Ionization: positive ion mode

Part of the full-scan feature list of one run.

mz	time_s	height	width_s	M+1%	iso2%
614.570	902	1.6e1	3	-	-
598.641	902	1.6e1	5	-	-
245.889	903	4.8e1	5	-	-
541.203	903	3.4e1	7	-	-
482.472	903	2.9e1	3	-	-
648.649	903	2.8e1	13	-	-
113.967	903	2.4e1	11	-	-
611.651	903	1.7e1	8	-	-
137.966	903	1.1e1	4	-	-
111.781	903	1.1e1	4	-	-
589.537	903	1.0e1	4	-	-
187.990	903	9.1e0	3	-	-
624.652	903	3.1e1	8	-	-
117.962	903	2.3e1	8	-	-
525.542	903	2.1e1	3	-	-
672.648	903	2.0e1	6	-	-
712.676	903	8.1e0	4	-	-
546.509	904	3.4e1	5	-	-
241.890	904	2.3e1	2	-	-
183.966	904	1.4e1	3	-	-
493.479	904	1.2e1	7	-	-
302.901	904	1.2e1	7	-	-
449.267	904	2.0e1	4	-	-
635.635	904	1.8e1	6	-	-
698.660	904	1.4e1	6	-	-
136.028	904	8.1e0	8	-	-
498.521	905	3.1e1	3	-	-
574.543	905	2.3e1	12	-	-
662.668	905	2.3e1	8	-	-
509.494	905	2.0e1	8	-	-
563.535	905	1.8e1	3	-	-
188.983	905	1.1e1	9	-	-
138.981	905	3.8e1	17	-	-
673.634	905	1.9e1	4	-	-
336.320	905	1.3e1	3	-	-
665.675	905	1.1e1	5	-	-
482.477	906	2.7e1	3	-	-
100.962	906	2.5e1	12	-	-
543.218	906	1.9e1	4	-	-
246.884	906	1.3e1	6	-	-
634.628	906	3.1e1	5	-	-
453.802	906	2.9e1	5	-	-
244.891	906	2.6e1	5	-	-
588.553	906	2.4e1	7	-	-
553.552	906	2.2e1	7	-	-
533.507	906	1.5e1	5	-	-
570.616	906	1.2e1	7	-	-
508.490	907	3.6e1	5	-	-
646.640	907	3.2e1	6	-	-
554.565	907	3.0e1	4	-	-
593.596	907	2.1e1	3	-	-
651.660	907	1.4e1	4	-	-
541.204	907	4.3e1	7	-	-
632.632	907	3.4e1	10	-	-
558.518	907	2.4e1	4	-	-
523.501	907	2.4e1	4	-	-
539.529	907	2.1e1	4	-	-
570.494	907	2.0e1	4	-	-
313.924	907	2.0e1	4	-	-
103.961	907	1.9e1	15	-	-
357.262	907	1.1e1	4	-	-
149.028	907	1.0e1	5	-	-
507.277	908	5.4e1	7	-	-
101.510	908	4.7e1	31	-	-
165.995	908	4.4e1	8	-	-
532.502	908	2.7e1	8	-	-
581.599	908	2.4e1	4	-	-
456.465	908	1.2e1	5	-	-
102.126	908	1.1e1	3	-	-
145.960	908	5.3e1	21	-	-
284.918	908	4.5e1	5	-	-
482.460	908	2.4e1	6	-	-
656.631	908	1.8e1	4	-	-
505.265	909	3.9e1	4	-	-
506.484	909	3.4e1	9	-	-
453.796	909	3.4e1	9	-	-
114.018	909	3.3e1	36	-	-
584.618	909	2.2e1	7	-	-
445.322	909	1.4e1	5	-	-
550.542	909	4.2e1	6	-	-
576.553	909	3.1e1	6	-	-
572.523	909	2.3e1	4	-	-
686.665	909	2.0e1	5	-	-
113.963	909	1.3e1	4	-	-
566.573	910	4.6e1	5	-	-
616.578	910	3.0e1	6	-	-
565.561	910	3.0e1	6	-	-
624.658	910	2.7e1	4	-	-
467.281	910	1.8e1	4	-	-
688.675	910	1.4e1	3	-	-
687.677	910	1.2e1	7	-	-
664.668	910	2.3e1	4	-	-
715.204	910	1.9e1	5	-	-
629.601	910	1.0e1	6	-	-
512.522	911	3.4e1	4	-	-
648.649	911	3.2e1	3	-	-
602.573	911	2.9e1	10	-	-
558.510	911	2.0e1	5	-	-
484.386	911	1.1e1	6	-	-
483.493	911	1.1e1	3	-	-
223.994	911	5.3e1	13	-	-
634.641	911	3.2e1	3	-	-
110.020	911	2.8e1	27	-	-
551.542	911	2.7e1	4	-	-
560.537	911	2.5e1	4	-	-
637.644	911	2.0e1	5	-	-
485.304	911	1.9e1	2	-	-
543.222	911	1.6e1	4	-	-
542.223	911	1.2e1	8	-	-
510.505	912	4.6e1	5	-	-
496.482	912	3.9e1	5	-	-
576.565	912	3.4e1	4	-	-
494.484	912	2.9e1	4	-	-
100.956	912	2.2e1	3	-	-
577.561	912	2.1e1	5	-	-
513.538	912	1.2e1	3	-	-
185.989	912	1.1e1	4	-	-
508.502	912	3.4e1	5	-	-
590.582	912	3.3e1	9	-	-
579.579	912	2.9e1	8	-	-
578.571	913	4.7e1	7	-	-
607.611	913	2.0e1	3	-	-
284.922	913	4.7e1	5	-	-
498.503	913	2.9e1	4	-	-
465.272	913	2.8e1	5	-	-
593.588	913	2.2e1	4	-	-
662.653	913	2.2e1	6	-	-
495.468	913	1.9e1	6	-	-
413.305	913	1.8e1	4	-	-
113.520	913	1.8e1	9	-	-
468.466	913	1.6e1	3	-	-
111.280	913	1.1e1	14	-	-
144.986	914	4.9e1	8	-	-
562.541	914	4.6e1	10	-	-
623.633	914	2.7e1	7	-	-
549.523	914	2.4e1	9	-	-
137.971	914	1.5e1	15	-	-
145.959	914	5.5e1	28	-	-
101.011	914	5.2e1	23	-	-
286.912	914	2.7e1	6	-	-
659.650	914	1.4e1	4	-	-
615.578	914	1.3e1	4	-	-
550.544	915	6.1e1	13	-	-
526.532	915	4.8e1	9	-	-
610.634	915	4.3e1	9	-	-
538.544	915	4.1e1	5	-	-
520.500	915	3.7e1	19	-	-
521.495	915	2.7e1	4	-	-
597.616	915	2.0e1	5	-	-
492.457	915	1.9e1	9	-	-
182.191	915	1.9e1	10	-	-
666.665	915	1.7e1	4	-	-
604.587	915	4.4e1	10	-	-
117.965	915	3.3e1	15	-	-
146.985	915	3.0e1	5	-	-
241.892	915	1.9e1	5	-	-
576.556	916	5.4e1	5	-	-
592.595	916	4.6e1	25	-	-
636.648	916	3.6e1	7	-	-
494.822	916	2.0e1	7	-	-
715.189	916	1.7e1	6	-	-
573.514	916	1.4e1	5	-	-
484.399	916	1.3e1	6	-	-
391.283	916	1.0e1	3	-	-
494.478	916	3.3e1	11	-	-
156.994	916	1.9e1	13	-	-
692.700	916	1.9e1	3	-	-
183.963	916	1.8e1	8	-	-
527.536	916	1.2e1	4	-	-
574.542	917	3.1e1	4	-	-
553.561	917	2.6e1	10	-	-
525.518	917	2.4e1	4	-	-
585.615	917	1.0e1	5	-	-
522.510	917	5.2e1	13	-	-
223.993	917	4.4e1	5	-	-
142.992	917	3.6e1	13	-	-
630.603	917	3.2e1	9	-	-
586.536	917	3.0e1	8	-	-
549.532	917	2.8e1	4	-	-
654.629	917	2.3e1	3	-	-
647.658	917	2.1e1	5	-	-
113.518	917	2.1e1	10	-	-
131.532	917	8.9e0	5	-	-
507.279	918	6.1e1	29	38	-
562.534	918	5.0e1	5	59	-
660.646	918	3.6e1	5	-	-
570.500	918	1.5e1	4	-	-
620.622	918	4.1e1	4	-	-
591.575	918	2.8e1	8	-	-
651.681	918	2.2e1	7	-	-
577.571	918	2.2e1	7	-	-
702.705	918	1.8e1	3	-	-
593.280	919	5.6e1	5	38	-
638.654	919	3.8e1	7	-	-
629.585	919	1.8e1	10	-	-
245.886	919	5.0e1	26	-	-
606.597	919	4.8e1	7	-	-
568.200	919	3.7e1	2	-	-
537.532	919	2.6e1	8	-	-
102.512	919	1.7e1	7	-	-
399.307	919	1.2e1	3	-	-
622.632	920	5.0e1	3	-	-
606.606	920	4.3e1	22	-	-
618.612	920	3.9e1	6	-	-
583.201	920	3.0e1	3	-	-
595.606	920	2.7e1	6	-	-
690.679	920	2.4e1	8	-	-
113.969	920	1.8e1	9	-	-
483.486	920	1.5e1	5	-	-
717.737	920	1.1e1	4	-	-
112.119	920	7.8e0	4	-	-
165.993	920	4.7e1	25	-	-
338.355	920	2.8e1	6	-	-
644.612	920	2.3e1	6	-	-
684.648	920	1.8e1	4	-	-
494.833	920	1.5e1	4	-	-
584.655	920	1.1e1	5	-	-
554.577	921	4.7e1	6	-	-
650.658	921	4.2e1	7	-	-
593.599	921	2.8e1	7	-	-
580.585	921	5.1e1	9	-	-
592.587	921	5.0e1	4	-	-
634.637	921	4.2e1	12	-	-
660.656	921	3.1e1	4	-	-
662.672	921	3.1e1	4	-	-
628.587	921	2.5e1	4	-	-
579.565	921	2.5e1	5	-	-
623.633	921	2.2e1	4	-	-
611.642	921	2.1e1	3	-	-
399.301	921	1.3e1	5	-	-
576.556	922	5.6e1	4	59	-
604.593	922	4.5e1	4	-	-
607.615	922	3.3e1	3	-	-
676.679	922	2.6e1	4	-	-
470.479	922	1.7e1	9	-	-
500.530	922	1.4e1	4	-	-
154.971	922	1.4e1	5	-	-
519.493	922	9.1e0	5	-	-
563.547	922	3.4e1	6	-	-
539.539	922	3.3e1	3	-	-
633.620	922	3.0e1	18	-	-
927.255	922	2.1e1	10	-	-
492.457	922	2.0e1	5	-	-
514.545	922	1.7e1	10	-	-
696.685	922	1.4e1	6	-	-
728.718	922	1.0e1	4	-	-
658.629	923	3.5e1	9	-	-
244.893	923	2.5e1	4	-	-
601.559	923	1.8e1	6	-	-
578.574	923	5.3e1	11	-	-
526.541	923	4.6e1	14	-	-
520.494	923	3.7e1	3	-	-
567.572	923	3.3e1	6	-	-
619.605	923	3.3e1	7	-	-
146.986	923	3.0e1	12	-	-
525.527	923	2.5e1	7	-	-
670.647	923	2.1e1	4	-	-
511.518	923	2.0e1	7	-	-
285.916	923	1.3e1	6	-	-
538.536	924	5.6e1	5	-	-
540.561	924	4.5e1	8	-	-
634.631	924	4.4e1	3	-	-
620.612	924	4.4e1	5	-	-
564.560	924	6.1e1	8	-	-
182.196	924	2.7e1	11	-	-
547.511	924	2.2e1	7	-	-
111.281	924	1.1e1	3	-	-
590.572	925	5.6e1	17	-	-
608.625	925	5.2e1	5	-	-
662.659	925	3.4e1	4	-	-
658.647	925	2.7e1	5	-	-
686.675	925	2.5e1	12	-	-
541.556	925	2.4e1	3	-	-
663.654	925	2.4e1	6	-	-
645.628	925	2.1e1	10	-	-
726.712	925	1.6e1	5	-	-
548.522	925	5.2e1	3	-	-
534.518	925	3.7e1	8	-	-
546.511	925	3.1e1	4	-	-
600.555	925	3.1e1	12	-	-
656.612	925	2.3e1	5	-	-
666.708	925	2.0e1	5	-	-
574.538	926	4.8e1	9	-	-
647.638	926	3.1e1	6	-	-
532.495	926	2.9e1	8	-	-
652.677	926	2.9e1	4	-	-
535.516	926	2.7e1	6	-	-
642.610	926	2.3e1	4	-	-
185.993	926	1.1e1	5	-	-
224.991	926	9.1e0	5	-	-
630.600	926	4.1e1	6	-	-
560.529	926	3.8e1	13	-	-
138.980	926	3.7e1	9	-	-
506.487	926	2.9e1	6	-	-
507.485	926	2.0e1	6	-	-
112.085	926	1.2e1	8	-	-
536.526	927	6.1e1	5	-	-
632.625	927	4.5e1	4	-	-
570.586	927	1.8e1	5	-	-
706.735	927	1.8e1	5	-	-
286.917	927	1.8e1	6	-	-
562.544	927	6.3e1	8	-	-
548.530	927	6.2e1	12	-	-
524.525	927	5.4e1	23	-	-
534.509	927	5.1e1	20	-	-
582.608	927	4.3e1	8	-	-
614.568	927	3.6e1	6	-	-
567.580	927	3.5e1	4	-	-
480.452	927	2.7e1	10	-	-
525.520	927	2.6e1	4	-	-
687.660	927	1.9e1	8	-	-
406.349	927	1.4e1	3	-	-
170.106	927	1.1e1	3	-	-
758.754	927	8.1e0	3	-	-
648.652	928	5.0e1	18	-	-
101.509	928	4.6e1	22	-	-
586.551	928	2.8e1	7	-	-
484.492	928	2.8e1	6	-	-
600.542	928	2.7e1	5	-	-
117.962	928	1.9e1	5	-	-
100.956	928	1.7e1	4	-	-
497.509	928	1.5e1	3	-	-
658.635	928	3.2e1	6	-	-
101.967	928	1.6e1	16	-	-
683.622	928	1.5e1	5	-	-
590.569	929	5.5e1	8	-	-
142.995	929	3.3e1	11	-	-
572.522	929	3.3e1	9	-	-
581.601	929	3.2e1	5	-	-
466.435	929	1.8e1	6	-	-
597.631	929	1.8e1	4	-	-
680.717	929	1.8e1	5	-	-
928.238	929	1.5e1	4	-	-
634.628	930	5.1e1	6	-	-
624.648	930	4.4e1	6	-	-
591.582	930	3.5e1	7	-	-
674.663	930	3.4e1	5	-	-
453.792	930	2.6e1	12	-	-
549.530	930	2.4e1	3	-	-
569.585	930	2.2e1	6	-	-
509.499	930	2.0e1	6	-	-
241.894	930	1.6e1	5	-	-
125.972	930	1.2e1	5	-	-
105.954	930	1.1e1	5	-	-
137.972	930	1.0e1	4	-	-
636.646	930	6.2e1	8	47	-
551.547	930	3.5e1	8	-	-
664.671	930	3.2e1	6	-	-
649.645	930	3.2e1	5	-	-
101.013	930	2.9e1	8	-	-
692.700	930	2.8e1	3	-	-
561.531	930	2.5e1	12	-	-
146.981	930	2.5e1	10	-	-
558.517	930	2.4e1	12	-	-
499.520	930	1.4e1	5	-	-
185.988	930	1.3e1	4	-	-
540.553	931	5.2e1	8	-	-
664.687	931	3.8e1	12	-	-
589.557	931	2.8e1	11	-	-
643.610	931	2.0e1	4	-	-
102.131	931	1.6e1	9	-	-
467.286	931	1.4e1	6	-	-
590.578	931	6.0e1	8	-	-
429.338	931	1.3e1	6	-	-
579.586	932	3.9e1	7	-	-
498.512	932	3.1e1	12	-	-
598.547	932	2.8e1	5	-	-
313.919	932	1.8e1	6	-	-
170.100	932	1.3e1	3	-	-
608.613	932	6.2e1	19	-	-
562.542	932	5.5e1	12	-	-
523.517	932	2.9e1	8	-	-
454.439	932	1.4e1	7	-	-
186.989	933	5.2e1	5	-	-
618.602	933	4.7e1	11	-	-
526.546	933	4.4e1	9	-	-
136.026	933	1.6e1	3	-	-
452.414	933	1.4e1	2	-	-
620.615	933	5.5e1	10	63	-
636.655	933	5.3e1	11	-	-
574.549	933	4.6e1	7	-	-
612.561	933	2.4e1	4	-	-
518.484	933	2.1e1	6	-	-
629.565	933	2.0e1	5	-	-
514.533	933	2.0e1	8	-	-
117.965	933	1.9e1	13	-	-
541.206	933	1.5e1	4	-	-
422.380	933	1.4e1	3	-	-
568.581	934	6.1e1	4	-	-
607.615	934	3.4e1	9	-	-
603.567	934	3.0e1	4	-	-
549.527	934	3.0e1	5	-	-
558.500	934	2.3e1	5	-	-
653.693	934	1.9e1	4	-	-
103.956	934	1.8e1	5	-	-
606.602	934	5.9e1	9	-	-
582.595	934	5.6e1	7	-	-
623.637	934	3.9e1	6	-	-
508.497	934	3.8e1	9	-	-
593.597	934	3.8e1	3	-	-
